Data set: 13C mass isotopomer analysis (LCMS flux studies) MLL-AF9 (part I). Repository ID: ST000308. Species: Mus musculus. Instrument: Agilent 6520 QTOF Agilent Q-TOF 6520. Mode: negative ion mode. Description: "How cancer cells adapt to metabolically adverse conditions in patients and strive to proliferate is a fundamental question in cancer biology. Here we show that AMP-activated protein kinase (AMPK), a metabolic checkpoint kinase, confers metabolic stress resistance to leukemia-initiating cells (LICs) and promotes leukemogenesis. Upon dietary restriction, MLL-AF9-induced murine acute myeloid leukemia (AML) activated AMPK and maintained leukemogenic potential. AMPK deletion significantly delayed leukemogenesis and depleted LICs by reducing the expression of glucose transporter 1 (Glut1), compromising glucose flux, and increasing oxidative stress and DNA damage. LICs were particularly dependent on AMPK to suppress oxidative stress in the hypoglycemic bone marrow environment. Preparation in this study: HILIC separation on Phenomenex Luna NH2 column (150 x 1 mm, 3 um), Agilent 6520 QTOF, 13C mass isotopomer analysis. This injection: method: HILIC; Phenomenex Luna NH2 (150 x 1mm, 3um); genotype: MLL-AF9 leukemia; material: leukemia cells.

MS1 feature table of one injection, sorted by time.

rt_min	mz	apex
4.82	171.101	3.3e3
4.82	717.434	1.7e3
4.84	281.249	1.4e3
4.86	817.536	4.2e3
4.86	649.299	1.8e3
4.86	915.480	1.3e3
4.87	867.546	2.4e3
4.89	569.273	2.0e3
4.89	786.511	1.5e3
4.91	620.292	2.9e3
4.91	256.235	1.5e3
4.92	145.085	1.8e3
4.94	128.034	1.5e3
4.96	131.070	5.6e3
4.96	141.016	2.0e3
4.96	886.547	1.9e3
4.96	645.457	1.2e3
4.96	365.255	1.2e3
4.99	752.527	3.0e3
4.99	289.058	2.6e3
5.02	598.306	3.8e3
5.02	501.414	3.6e3
5.02	822.573	2.3e3
5.02	596.287	1.6e3
5.02	657.276	1.5e3
5.06	724.503	2.0e3
5.06	345.096	1.8e3
5.06	391.287	1.5e3
5.06	891.477	1.3e3
5.06	862.547	1.3e3
5.07	595.287	3.8e3
5.07	585.336	3.4e3
5.07	321.077	2.6e3
5.07	445.130	2.0e3
5.07	377.084	1.4e3
5.07	282.085	1.3e3
5.09	182.011	4.9e3
5.09	750.529	4.6e3
5.09	239.075	2.9e3
5.09	836.530	2.2e3
